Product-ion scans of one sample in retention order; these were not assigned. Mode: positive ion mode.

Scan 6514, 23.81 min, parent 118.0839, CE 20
m/z	intensità
118.0861	1.00

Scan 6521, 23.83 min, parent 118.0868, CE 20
m/z	intensità
118.0854	1.00

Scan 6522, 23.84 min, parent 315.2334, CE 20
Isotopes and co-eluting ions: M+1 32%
m/z	intensità
315.2312	1.00

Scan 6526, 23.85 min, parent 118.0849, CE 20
m/z	intensità
118.0856	1.00

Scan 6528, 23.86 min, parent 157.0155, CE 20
m/z	intensità
98.9743	1.00
116.9853	0.84

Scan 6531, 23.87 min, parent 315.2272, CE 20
m/z	intensità
315.2307	1.00

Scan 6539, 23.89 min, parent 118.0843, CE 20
m/z	intensità
118.0856	1.00

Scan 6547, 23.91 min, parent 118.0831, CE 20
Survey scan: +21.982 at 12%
m/z	intensità
118.0860	1.00

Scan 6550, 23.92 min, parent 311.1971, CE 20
m/z	intensità
311.2010	1.00

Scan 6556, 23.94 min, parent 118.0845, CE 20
m/z	intensità
118.0848	1.00

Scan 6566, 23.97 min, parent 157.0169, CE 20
m/z	intensità
98.9755	1.00

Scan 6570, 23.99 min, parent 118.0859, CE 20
m/z	intensità
118.0854	1.00

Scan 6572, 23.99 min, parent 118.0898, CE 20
m/z	intensità
118.0850	1.00

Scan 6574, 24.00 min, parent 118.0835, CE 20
m/z	intensità
118.0861	1.00

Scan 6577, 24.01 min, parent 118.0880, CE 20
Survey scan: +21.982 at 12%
m/z	intensità
118.0856	1.00

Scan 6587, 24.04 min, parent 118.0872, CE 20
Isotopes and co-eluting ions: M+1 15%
m/z	intensità
118.0853	1.00

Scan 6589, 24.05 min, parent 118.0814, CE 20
m/z	intensità
118.0861	1.00

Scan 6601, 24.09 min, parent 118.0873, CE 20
m/z	intensità
118.0857	1.00

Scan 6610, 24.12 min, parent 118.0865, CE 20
m/z	intensità
118.0859	1.00

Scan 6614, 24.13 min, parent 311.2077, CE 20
m/z	intensità
311.1992	1.00

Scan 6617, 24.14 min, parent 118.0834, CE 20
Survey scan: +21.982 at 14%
m/z	intensità
118.0862	1.00

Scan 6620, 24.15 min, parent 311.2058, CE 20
m/z	intensità
223.1061	1.00

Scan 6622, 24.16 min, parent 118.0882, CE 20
m/z	intensità
118.0849	1.00

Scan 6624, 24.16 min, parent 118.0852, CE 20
m/z	intensità
118.0850	1.00

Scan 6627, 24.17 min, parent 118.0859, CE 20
m/z	intensità
118.0849	1.00

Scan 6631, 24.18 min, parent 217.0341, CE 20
m/z	intensità
98.9752	1.00
116.9857	0.28

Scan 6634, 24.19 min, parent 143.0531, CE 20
m/z	intensità
83.0215	1.00

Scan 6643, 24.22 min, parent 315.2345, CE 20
m/z	intensità
315.2296	1.00

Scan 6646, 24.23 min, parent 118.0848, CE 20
m/z	intensità
118.0859	1.00

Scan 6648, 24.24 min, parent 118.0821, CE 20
m/z	intensità
118.0866	1.00

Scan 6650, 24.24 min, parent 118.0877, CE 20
m/z	intensità
118.0856	1.00

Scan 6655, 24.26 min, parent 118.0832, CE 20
m/z	intensità
118.0857	1.00

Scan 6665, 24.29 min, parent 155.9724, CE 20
m/z	intensità
98.9751	1.00

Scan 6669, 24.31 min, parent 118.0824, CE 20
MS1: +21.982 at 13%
m/z	intensità
118.0868	1.00

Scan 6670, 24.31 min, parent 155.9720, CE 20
m/z	intensità
98.9752	1.00

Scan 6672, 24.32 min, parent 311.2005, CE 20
m/z	intensità
223.1086	0.67
311.1998	1.00

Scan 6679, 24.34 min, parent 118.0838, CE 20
m/z	intensità
118.0857	1.00

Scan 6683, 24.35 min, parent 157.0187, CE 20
m/z	intensità
98.9747	1.00

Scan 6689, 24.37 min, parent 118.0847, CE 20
m/z	intensità
118.0857	1.00

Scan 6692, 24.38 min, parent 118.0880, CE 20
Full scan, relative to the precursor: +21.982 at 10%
m/z	intensità
118.0855	1.00

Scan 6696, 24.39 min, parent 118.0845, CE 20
m/z	intensità
118.0861	1.00

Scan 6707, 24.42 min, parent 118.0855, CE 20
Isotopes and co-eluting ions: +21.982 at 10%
m/z	intensità
118.0857	1.00

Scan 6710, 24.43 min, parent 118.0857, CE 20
m/z	intensità
118.0858	1.00

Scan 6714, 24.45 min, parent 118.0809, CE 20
m/z	intensità
118.0850	1.00

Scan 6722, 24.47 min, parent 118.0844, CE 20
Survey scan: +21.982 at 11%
m/z	intensità
118.0860	1.00

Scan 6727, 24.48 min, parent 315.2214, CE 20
m/z	intensità
315.2329	1.00

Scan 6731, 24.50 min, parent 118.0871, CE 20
m/z	intensità
118.0857	1.00

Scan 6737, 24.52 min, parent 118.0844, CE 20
m/z	intensità
118.0856	1.00

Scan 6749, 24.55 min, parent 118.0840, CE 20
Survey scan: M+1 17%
m/z	intensità
118.0856	1.00

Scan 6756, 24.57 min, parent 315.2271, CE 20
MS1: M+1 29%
m/z	intensità
315.2321	1.00

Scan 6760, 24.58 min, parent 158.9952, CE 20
m/z	intensità
98.9749	1.00

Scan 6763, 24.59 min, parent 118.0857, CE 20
m/z	intensità
118.0855	1.00

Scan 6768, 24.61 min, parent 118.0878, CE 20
m/z	intensità
118.0858	1.00

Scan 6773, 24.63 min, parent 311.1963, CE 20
m/z	intensità
311.2000	1.00

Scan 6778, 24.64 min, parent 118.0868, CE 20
m/z	intensità
118.0855	1.00

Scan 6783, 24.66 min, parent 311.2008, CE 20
m/z	intensità
311.2007	1.00

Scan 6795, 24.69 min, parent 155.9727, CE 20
m/z	intensità
98.9754	1.00

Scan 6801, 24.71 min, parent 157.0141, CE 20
m/z	intensità
98.9756	1.00

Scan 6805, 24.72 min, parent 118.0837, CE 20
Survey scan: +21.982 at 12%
m/z	intensità
118.0855	1.00

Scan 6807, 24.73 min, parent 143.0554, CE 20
m/z	intensità
83.0214	1.00

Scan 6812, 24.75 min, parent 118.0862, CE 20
m/z	intensità
118.0846	1.00

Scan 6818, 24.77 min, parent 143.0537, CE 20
m/z	intensità
83.0215	1.00

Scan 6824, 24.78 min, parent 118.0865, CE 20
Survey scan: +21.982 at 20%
m/z	intensità
118.0853	1.00

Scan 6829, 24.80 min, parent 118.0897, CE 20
m/z	intensità
118.0854	1.00

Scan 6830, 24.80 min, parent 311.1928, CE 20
m/z	intensità
311.1995	1.00

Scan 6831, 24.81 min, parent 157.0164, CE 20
m/z	intensità
98.9750	1.00

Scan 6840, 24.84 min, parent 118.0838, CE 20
m/z	intensità
118.0854	1.00

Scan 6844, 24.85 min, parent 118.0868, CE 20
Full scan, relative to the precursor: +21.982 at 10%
m/z	intensità
118.0858	1.00

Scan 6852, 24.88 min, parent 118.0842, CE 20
m/z	intensità
118.0855	1.00

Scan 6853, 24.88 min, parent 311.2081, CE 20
m/z	intensità
311.2003	1.00

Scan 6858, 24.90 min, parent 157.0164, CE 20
m/z	intensità
98.9759	1.00

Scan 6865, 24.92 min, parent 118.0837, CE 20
m/z	intensità
118.0849	1.00

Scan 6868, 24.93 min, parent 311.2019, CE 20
m/z	intensità
223.1099	0.62
311.1993	1.00

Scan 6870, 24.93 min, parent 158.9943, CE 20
m/z	intensità
98.9760	1.00

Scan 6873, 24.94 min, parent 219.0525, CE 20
m/z	intensità
98.9756	1.00
116.9858	0.37

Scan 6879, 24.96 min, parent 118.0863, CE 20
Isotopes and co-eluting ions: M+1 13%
m/z	intensità
118.0844	1.00

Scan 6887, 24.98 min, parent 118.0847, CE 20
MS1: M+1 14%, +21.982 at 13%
m/z	intensità
118.0849	1.00

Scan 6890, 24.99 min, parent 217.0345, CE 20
m/z	intensità
98.9746	1.00

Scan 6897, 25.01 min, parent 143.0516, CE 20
m/z	intensità
83.0207	1.00

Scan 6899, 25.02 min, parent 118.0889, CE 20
m/z	intensità
118.0850	1.00

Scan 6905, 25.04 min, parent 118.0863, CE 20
m/z	intensità
118.0841	1.00

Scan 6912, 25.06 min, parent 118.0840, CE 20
m/z	intensità
118.0862	1.00

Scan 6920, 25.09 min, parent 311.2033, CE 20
m/z	intensità
311.1993	1.00

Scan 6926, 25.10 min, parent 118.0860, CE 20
m/z	intensità
118.0855	1.00

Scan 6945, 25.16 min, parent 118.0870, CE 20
m/z	intensità
118.0853	1.00

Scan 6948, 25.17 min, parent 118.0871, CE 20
m/z	intensità
118.0848	1.00

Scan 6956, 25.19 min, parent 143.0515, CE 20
m/z	intensità
83.0216	1.00

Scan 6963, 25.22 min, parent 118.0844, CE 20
m/z	intensità
118.0857	1.00

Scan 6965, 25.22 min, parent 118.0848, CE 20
m/z	intensità
118.0857	1.00

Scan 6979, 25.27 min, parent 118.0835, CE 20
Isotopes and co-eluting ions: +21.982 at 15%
m/z	intensità
118.0851	1.00

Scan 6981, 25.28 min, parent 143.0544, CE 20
m/z	intensità
83.0209	1.00

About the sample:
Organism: Homo sapiens
Instrument: Bruker Impact II QqTOF
Method: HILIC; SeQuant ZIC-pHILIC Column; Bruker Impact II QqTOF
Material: serum
Clinical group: compensated NAFLD-related cirrhosis
Sample: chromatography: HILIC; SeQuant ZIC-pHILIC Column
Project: Cirrhosis-related metabolomics study
Accession: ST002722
